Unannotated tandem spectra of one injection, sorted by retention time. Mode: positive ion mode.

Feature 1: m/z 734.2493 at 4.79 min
    621.303=16
    692.252=4
    734.253=100

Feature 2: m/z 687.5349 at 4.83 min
    184.073=10
    627.317=100
    645.326=94
    646.300=8
    687.541=19

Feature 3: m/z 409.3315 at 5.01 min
    71.088=9
    141.026=6
    149.023=100
    149.046=3
    150.026=33
    151.071=15
    167.031=13
    167.051=8
    168.034=12
    173.131=2
    177.089=2
    191.103=5
    262.155=8
    279.160=12
    280.155=12
    321.244=2
    391.325=2
    392.290=39
    392.307=11
    409.329=54

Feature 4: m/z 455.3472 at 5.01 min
    102.128=5
    150.023=4
    281.000=8
    414.266=36
    455.347=100

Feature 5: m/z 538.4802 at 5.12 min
    85.027=1
    137.060=8
    179.069=6
    221.081=2
    266.996=2
    281.048=6
    282.040=2
    301.064=1
    331.270=1
    341.014=4
    355.064=7
    355.074=4
    401.348=3
    415.355=2
    425.346=2
    443.354=19
    460.358=3
    478.182=5
    503.369=15
    521.383=40
    521.405=3
    536.764=12
    538.481=100

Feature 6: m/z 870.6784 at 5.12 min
    113.129=2
    149.023=17
    167.033=8
    184.074=12
    185.079=2
    261.149=7
    279.157=3
    391.283=100
    445.380=8
    506.255=2
    514.468=5
    675.536=12
    676.543=30
    687.503=4
    697.529=6
    697.562=3
    698.525=12
    810.408=4
    810.471=36
    810.520=9
    852.622=7
    870.667=10

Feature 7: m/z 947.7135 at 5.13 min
    86.094=2
    104.107=10
    361.260=5
    485.358=100
    502.292=6
    503.299=6
    545.349=4
    694.499=2
    694.537=9
    695.019=52
    695.511=10
    697.522=10
    697.549=7
    698.539=9
    749.450=4
    749.469=7
    767.577=22
    773.529=23
    885.505=10
    887.450=23
    887.493=24
    887.516=11
    887.541=33
    909.512=10
    926.686=25
    927.038=14
    947.727=80

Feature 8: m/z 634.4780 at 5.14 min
    121.063=1
    184.072=18
    593.320=7
    616.472=12
    634.473=100

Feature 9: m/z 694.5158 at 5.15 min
    203.063=1
    211.921=1
    236.242=1
    280.264=4
    448.787=3
    474.460=8
    474.477=7
    492.476=13
    579.531=19
    579.562=4
    624.398=3
    628.406=2
    654.404=6
    664.982=11
    694.511=100

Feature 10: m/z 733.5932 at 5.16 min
    184.073=56
    414.297=2
    675.537=100
    715.482=3
    716.507=2
    733.597=24

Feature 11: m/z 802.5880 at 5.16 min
    149.018=1
    184.074=21
    388.183=1
    771.477=2
    784.549=5
    784.582=53
    785.375=3
    802.586=100

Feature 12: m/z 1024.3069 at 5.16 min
    184.074=28
    474.460=12
    638.457=23
    675.536=100
    676.542=27
    676.563=6
    687.007=2
    687.040=2
    697.527=80
    698.495=9
    698.535=17
    698.559=2
    993.131=5

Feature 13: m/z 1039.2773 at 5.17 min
    184.072=2
    696.518=3
    697.510=14
    698.532=14
    701.995=3
    739.464=3
    902.859=2
    1004.632=1
    1039.270=100

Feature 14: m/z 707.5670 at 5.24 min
    184.074=2
    185.075=1
    317.154=1
    474.457=1
    494.493=3
    500.480=2
    518.489=1
    524.500=15
    648.492=28
    677.981=1
    705.305=1
    707.563=100

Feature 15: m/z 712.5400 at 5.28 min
    184.073=44
    262.254=2
    500.482=9
    518.494=7
    540.473=29
    664.468=44
    683.004=8
    683.537=2
    695.514=3
    701.558=85
    712.536=100

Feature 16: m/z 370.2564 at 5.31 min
    118.920=14
    162.945=18
    162.952=3
    184.073=6
    222.017=3
    252.149=10
    262.257=48
    370.256=100

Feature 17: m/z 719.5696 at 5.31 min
    184.074=50
    219.184=2
    702.443=4
    719.563=100

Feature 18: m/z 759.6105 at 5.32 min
    184.074=28
    701.558=100

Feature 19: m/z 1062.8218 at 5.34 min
    184.073=6
    219.171=6
    260.171=3
    260.186=2
    346.184=2
    540.462=3
    564.344=3
    664.458=6
    664.475=3
    665.488=3
    701.553=75
    712.540=6
    723.544=50
    723.583=4
    724.525=4
    724.573=2
    750.020=3
    822.503=10
    874.570=2
    1002.524=8
    1062.812=100

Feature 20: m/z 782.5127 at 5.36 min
    184.074=100
    185.071=4
    217.159=31
    219.174=58
    260.166=22
    346.175=33
    564.342=94
    641.502=5
    641.543=3
    665.463=3
    723.542=6
    724.558=7
    726.461=3
    780.121=3

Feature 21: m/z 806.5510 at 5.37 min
    125.000=1
    184.073=23
    199.133=1
    341.126=1
    438.233=1
    537.341=3
    550.346=3
    564.366=1
    606.419=2
    621.419=1
    621.449=1
    650.436=1
    660.438=1
    660.456=1
    661.465=27
    662.483=1
    690.480=3
    693.444=1
    693.456=1
    706.454=1
    706.476=1
    748.541=1
    760.523=1
    760.550=1
    760.575=1
    762.491=1
    789.540=1
    806.554=100

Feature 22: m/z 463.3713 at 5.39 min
    69.071=8
    139.083=28
    165.053=18
    342.027=26
    399.375=47
    417.393=19
    430.095=49
    445.358=100
    445.374=20
    446.102=40

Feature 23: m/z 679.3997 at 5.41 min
    59.063=10
    184.073=15
    185.075=4
    415.185=1
    621.338=4
    621.360=5
    676.382=1
    677.187=1
    679.392=100

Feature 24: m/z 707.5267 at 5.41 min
    86.097=6
    184.075=89
    185.077=34
    186.079=32
    317.167=17
    494.491=12
    500.475=6
    518.496=5
    524.502=48
    540.489=4
    621.336=14
    648.494=100
    690.492=11
    690.540=4
    690.564=6
    701.545=10

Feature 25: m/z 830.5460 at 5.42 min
    104.109=1
    166.060=2
    184.073=27
    184.096=1
    185.067=2
    431.360=3
    528.470=3
    605.397=6
    605.424=11
    625.829=1
    634.422=2
    645.424=15
    685.463=5
    685.507=1
    768.444=3
    772.554=21
    812.565=3
    812.617=6
    830.557=100

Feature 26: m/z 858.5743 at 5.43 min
    59.063=8
    184.074=6
    184.084=2
    219.173=2
    543.333=1
    796.507=4
    798.450=2
    798.491=7
    799.521=7
    818.526=6
    826.985=7
    858.582=100

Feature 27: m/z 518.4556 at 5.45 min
    88.114=58
    167.070=2
    431.354=22
    518.457=100

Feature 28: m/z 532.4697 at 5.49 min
    60.085=5
    102.129=100
    413.287=17
    431.381=7
    433.350=2
    435.369=8
    515.421=2
    532.466=84

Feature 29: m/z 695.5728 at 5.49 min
    482.477=2
    482.502=1
    488.481=2
    512.500=22
    512.529=6
    580.535=24
    636.472=3
    636.497=30
    636.542=3
    695.566=100

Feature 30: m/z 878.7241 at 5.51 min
    184.074=3
    431.352=49
    432.362=9
    601.519=100
    861.546=15
    861.681=3
    878.729=6

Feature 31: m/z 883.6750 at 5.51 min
    184.079=2
    187.035=6
    283.028=11
    419.325=11
    431.338=4
    436.346=2
    437.352=14
    453.331=69
    601.520=10
    623.499=8
    689.549=29
    689.584=14
    763.489=3
    883.677=100

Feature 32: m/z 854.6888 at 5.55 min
    113.134=2
    149.024=17
    167.034=6
    261.148=5
    279.159=10
    391.283=100
    408.309=4
    429.374=31
    447.383=5
    464.424=2
    810.487=4
    854.684=7

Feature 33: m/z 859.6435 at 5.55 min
    184.074=5
    301.153=4
    413.266=100
    469.368=12
    777.517=2
    859.652=48

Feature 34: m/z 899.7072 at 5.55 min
    187.038=8
    417.377=2
    429.380=21
    430.372=8
    453.335=100
    453.394=68
    469.375=3
    556.552=4
    558.529=11
    731.554=6
    753.518=6
    899.711=33

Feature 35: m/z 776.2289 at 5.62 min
    147.070=2
    149.043=2
    184.073=15
    221.087=3
    223.061=8
    267.001=6
    268.974=2
    281.051=16
    297.081=9
    299.057=4
    341.016=16
    355.069=51
    359.033=3
    371.101=39
    415.030=4
    429.085=19
    445.116=20
    503.107=22
    519.146=6
    593.469=3
    725.159=6
    730.542=23
    731.516=3
    741.188=17
    741.245=2
    749.507=6
    754.544=11
    776.231=100

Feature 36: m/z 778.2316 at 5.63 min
    184.075=5
    223.067=4
    281.051=4
    282.052=4
    283.052=3
    297.083=4
    341.021=5
    342.017=3
    343.021=4
    355.070=18
    356.072=9
    357.068=11
    371.103=18
    372.105=5
    373.095=11
    429.079=4
    430.086=4
    431.085=5
    445.121=7
    447.114=10
    505.113=5
    521.139=6
    743.194=5
    743.214=4
    747.022=4
    752.509=10
    753.523=8
    778.226=100

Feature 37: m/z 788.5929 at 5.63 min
    184.074=16
    730.536=100
    788.583=25

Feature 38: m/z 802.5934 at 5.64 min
    219.175=100
    220.178=43
    619.470=10
    729.459=2
    743.461=12
    785.528=24

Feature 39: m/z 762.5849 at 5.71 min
    184.073=65
    185.080=5
    310.310=3
    476.311=4
    502.332=7
    508.331=6
    551.503=4
    573.483=33
    579.491=26
    621.487=100
    703.493=14
    703.565=7
    704.525=5
    704.550=6
    704.576=6
    760.130=5

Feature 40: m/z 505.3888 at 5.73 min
    59.071=1
    165.093=2
    167.069=23
    177.094=1
    179.069=2
    209.077=2
    209.092=1
    265.272=3
    427.353=11
    445.372=33
    487.374=8
    505.392=100

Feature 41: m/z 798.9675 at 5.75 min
    149.023=20
    167.033=5
    184.073=63
    185.083=2
    279.164=16
    391.286=100
    483.354=3
    496.336=5
    507.364=7
    535.099=2
    575.522=7
    597.454=3
    739.476=4
    757.567=8
    763.613=6
    780.539=12
    781.531=4
    781.584=5

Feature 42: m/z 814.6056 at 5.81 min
    184.073=14
    756.552=100
    780.550=3
    814.607=18

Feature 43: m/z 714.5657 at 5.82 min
    184.073=46
    502.494=7
    520.508=8
    542.489=21
    573.489=29
    666.447=2
    666.489=34
    685.018=6
    703.575=100
    714.557=74

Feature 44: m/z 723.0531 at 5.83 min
    162.949=1
    184.076=3
    247.243=1
    264.270=2
    280.264=4
    346.026=1
    462.797=3
    463.284=1
    463.304=1
    502.500=16
    503.500=5
    520.508=14
    520.551=1
    521.499=1
    521.518=3
    631.004=1
    638.433=2
    652.430=2
    652.442=1
    656.410=1
    656.435=1
    657.446=1
    663.478=1
    682.444=8
    683.453=1
    693.011=8
    693.514=9
    723.049=100

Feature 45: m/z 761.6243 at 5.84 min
    184.073=29
    703.573=100

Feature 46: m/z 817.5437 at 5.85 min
    179.106=9
    184.073=2
    219.174=40
    235.171=3
    460.195=3
    470.237=3
    518.272=1
    519.271=2
    632.332=3
    688.410=2
    698.429=1
    744.455=11
    758.434=1
    759.584=1
    806.572=1
    817.537=100

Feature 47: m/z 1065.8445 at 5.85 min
    184.071=12
    542.496=3
    666.482=7
    703.569=100
    703.627=3
    725.555=55
    1065.839=54

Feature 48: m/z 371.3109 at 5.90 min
    162.945=31
    162.956=9
    184.070=5
    264.272=6
    362.267=100

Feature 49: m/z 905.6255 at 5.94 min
    341.306=4
    342.309=3
    627.534=19
    628.538=100
    888.565=18

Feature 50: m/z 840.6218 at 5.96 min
    184.073=13
    782.565=100
    840.615=18

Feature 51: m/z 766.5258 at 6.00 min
    125.001=5
    184.075=100
    185.078=5
    338.276=5
    561.487=8
    577.504=9
    583.471=63
    624.495=26
    625.514=58
    673.231=5
    707.436=16
    707.467=52
    729.591=9
    732.550=42
    733.551=9
    733.575=5
    756.559=30
    757.569=9

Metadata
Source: Homo sapiens
Run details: time: visit 3; material: plasma; clinical group: metabolic syndrome
Study: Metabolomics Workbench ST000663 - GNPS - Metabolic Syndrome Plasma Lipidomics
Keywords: Metabolomics Workbench, ST000663, MS analysis
